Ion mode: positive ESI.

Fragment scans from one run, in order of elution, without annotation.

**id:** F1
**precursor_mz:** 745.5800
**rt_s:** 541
- 155.1190 , 4
- 215.1443 , 4
- 264.9240 , 4
- 323.2602 , 6
- 741.5473 , 6
- 742.5728 , 6
- 742.9476 , 5
- 743.4776 , 14
- 743.5581 , 19
- 745.5772 , 100

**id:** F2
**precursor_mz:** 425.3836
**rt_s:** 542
- 121.1013 , 100
- 123.1159 , 49
- 135.1136 , 74
- 163.1472 , 48
- 187.1515 , 62
- 191.1790 , 53
- 205.1965 , 93
- 219.2179 , 57
- 269.2260 , 69
- 271.2456 , 60

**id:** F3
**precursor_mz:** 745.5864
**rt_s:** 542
- 133.0964 , 6
- 355.2443 , 7
- 555.0553 , 7
- 679.1034 , 6
- 742.0284 , 12
- 742.5151 , 9
- 743.5100 , 13
- 743.5707 , 28
- 743.9904 , 10
- 745.5789 , 100

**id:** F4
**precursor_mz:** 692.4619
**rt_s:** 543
- 116.0701 , 25
- 176.1404 , 31
- 262.1329 , 24
- 276.0969 , 22
- 322.6992 , 23
- 380.2958 , 29
- 409.3448 , 24
- 682.4515 , 28
- 689.5096 , 27
- 692.4570 , 100

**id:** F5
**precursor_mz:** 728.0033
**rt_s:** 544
- 323.2588 , 14
- 722.4508 , 17
- 724.4636 , 26
- 724.4985 , 38
- 724.9845 , 17
- 725.4873 , 41
- 725.5826 , 17
- 726.1521 , 18
- 726.4482 , 16
- 728.0034 , 100

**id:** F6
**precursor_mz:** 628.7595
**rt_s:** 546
- 133.0775 , 15
- 267.1593 , 15
- 309.2864 , 14
- 445.2895 , 14
- 625.0273 , 12
- 625.4395 , 17
- 625.4717 , 20
- 626.0374 , 16
- 626.5391 , 19
- 628.7582 , 100

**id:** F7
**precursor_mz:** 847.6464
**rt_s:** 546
- 234.1415 , 8
- 279.2736 , 8
- 513.0082 , 8
- 731.9026 , 9
- 746.4609 , 11
- 844.0424 , 12
- 844.5602 , 18
- 845.0531 , 8
- 845.6250 , 25
- 847.6474 , 100

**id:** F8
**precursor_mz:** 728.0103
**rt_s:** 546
- 190.9032 , 16
- 313.1605 , 16
- 724.4808 , 20
- 724.5930 , 21
- 725.0572 , 40
- 725.4858 , 20
- 725.5662 , 18
- 726.4547 , 22
- 726.4866 , 20
- 728.0156 , 100

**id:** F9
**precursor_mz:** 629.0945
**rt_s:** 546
- 157.1226 , 14
- 190.8988 , 13
- 447.2850 , 9
- 620.7120 , 9
- 625.4685 , 14
- 626.7394 , 12
- 626.9226 , 21
- 627.4221 , 42
- 627.5095 , 15
- 629.0972 , 100

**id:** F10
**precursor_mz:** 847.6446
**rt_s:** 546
- 216.1335 , 8
- 517.9919 , 8
- 843.5461 , 15
- 844.0833 , 19
- 844.5525 , 20
- 845.0503 , 11
- 845.5697 , 20
- 845.6252 , 30
- 846.0416 , 9
- 847.6440 , 100

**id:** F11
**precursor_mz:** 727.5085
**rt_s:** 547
- 214.1545 , 11
- 291.1714 , 12
- 708.5736 , 12
- 723.5595 , 14
- 724.4762 , 18
- 724.5416 , 13
- 724.5775 , 17
- 725.4674 , 18
- 725.5413 , 19
- 727.5110 , 100

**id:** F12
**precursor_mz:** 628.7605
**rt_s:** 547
- 108.0877 , 6
- 175.1267 , 9
- 190.9037 , 7
- 283.2674 , 6
- 565.2104 , 6
- 625.4006 , 10
- 625.4367 , 12
- 625.4844 , 8
- 626.4216 , 7
- 628.7615 , 100
